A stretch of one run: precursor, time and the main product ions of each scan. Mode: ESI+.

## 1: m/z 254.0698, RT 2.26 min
56.965|4,
57.034|4,
67.055|3,
69.070|5,
71.049|4,
79.054|5,
81.070|3,
85.028|4,
93.070|3,
95.049|4,
95.086|3,
97.065|4,
98.976|5,
107.049|51,
108.053|3,
121.065|3,
125.060|3,
131.086|4,
135.080|3,
158.997|3,
161.060|3,
171.033|3,
173.133|3,
175.028|3,
179.070|9,
181.045|3,
195.033|4,
201.128|3,
213.044|43,
213.922|3,
219.018|4,
231.054|100,
232.058|9,
233.057|11,
249.065|24,
250.068|3

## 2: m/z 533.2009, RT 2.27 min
90.090|4,
92.005|4,
105.119|3,
107.049|50,
137.060|41,
147.042|4,
155.143|4,
161.060|5,
167.071|5,
173.115|4,
204.076|19,
241.000|6,
271.096|9,
315.122|7,
365.050|6,
401.158|57,
533.201|100

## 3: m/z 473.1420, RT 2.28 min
81.070|2,
95.049|2,
99.044|4,
107.049|100,
108.052|4,
123.117|11,
131.049|2,
147.044|2,
159.065|4,
216.123|37,
225.998|2,
443.133|4

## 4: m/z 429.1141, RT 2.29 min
70.037|5,
104.115|5,
107.049|100,
108.053|36,
140.068|7,
376.078|6,
426.362|6,
429.116|57

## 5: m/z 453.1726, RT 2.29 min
64.094|4,
85.028|5,
95.061|3,
107.049|89,
108.053|8,
131.027|4,
155.070|4,
181.049|18,
182.052|6,
234.986|4,
306.834|4,
453.173|100

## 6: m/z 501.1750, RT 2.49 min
68.927|3,
85.029|6,
99.123|3,
107.049|54,
131.049|8,
137.060|6,
163.039|4,
205.048|75,
206.051|5,
256.033|4,
304.092|22,
379.984|4,
415.103|4,
501.174|100

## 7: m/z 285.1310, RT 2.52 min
56.965|2,
85.029|2,
85.065|1,
91.054|1,
121.065|1,
121.102|2,
126.011|30,
137.060|1,
147.080|1,
151.075|1,
161.060|1,
163.039|9,
165.019|1,
174.986|1,
179.002|7,
181.066|15,
183.029|1,
197.012|32,
198.015|3,
199.065|4,
210.084|1,
215.023|10,
216.027|1,
217.075|1,
220.028|10,
229.086|9,
230.041|2,
243.054|7,
249.112|1,
253.086|3,
255.102|2,
257.082|5,
261.064|1,
267.101|5,
267.124|3,
285.131|100

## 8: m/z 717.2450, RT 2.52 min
175.037|27,
205.047|100,
206.051|7,
279.084|8,
294.085|7,
325.105|41,
326.108|6,
415.136|11,
717.247|6

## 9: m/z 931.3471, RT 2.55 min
106.943|6,
124.089|8,
175.037|100,
195.864|7,
219.063|11,
256.841|8,
378.359|7,
385.125|11,
399.143|8,
725.882|8

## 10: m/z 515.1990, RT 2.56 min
107.049|9,
119.049|3,
121.065|4,
123.044|4,
131.048|2,
133.029|4,
135.044|3,
137.060|66,
140.068|12,
147.044|8,
149.060|40,
151.039|72,
151.076|3,
152.043|3,
153.055|3,
165.054|8,
167.070|14,
177.055|100,
178.059|11,
179.070|16,
181.065|4,
183.079|3,
195.065|3,
197.081|3,
205.048|2,
211.076|2,
213.091|8,
237.030|4,
241.086|8,
271.096|60,
272.100|12,
273.112|26,
274.115|7,
299.090|10,
301.106|4,
447.346|3

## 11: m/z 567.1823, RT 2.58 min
56.925|3,
84.081|3,
85.029|6,
97.028|4,
147.044|6,
153.019|5,
175.037|100,
177.055|4,
189.053|4,
191.070|4,
201.052|4,
219.063|17,
227.129|14,
256.033|4,
273.076|67,
567.185|95

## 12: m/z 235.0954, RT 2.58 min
56.965|4,
57.070|4,
71.049|3,
84.960|3,
85.028|2,
95.086|3,
107.086|3,
129.070|10,
133.101|2,
137.060|10,
147.117|3,
157.065|22,
158.069|2,
160.052|3,
161.059|4,
162.033|4,
173.081|3,
174.068|7,
175.076|38,
176.079|4,
177.091|6,
179.107|6,
185.060|4,
187.075|20,
188.082|5,
189.044|4,
189.091|41,
190.095|6,
191.070|3,
199.076|3,
205.087|3,
211.027|3,
217.086|15,
217.107|5,
217.123|3,
235.094|100

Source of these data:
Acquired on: Q Exactive
Sample: material: bedding; run type: medium control
Dataset: ONR RatStudy
Repository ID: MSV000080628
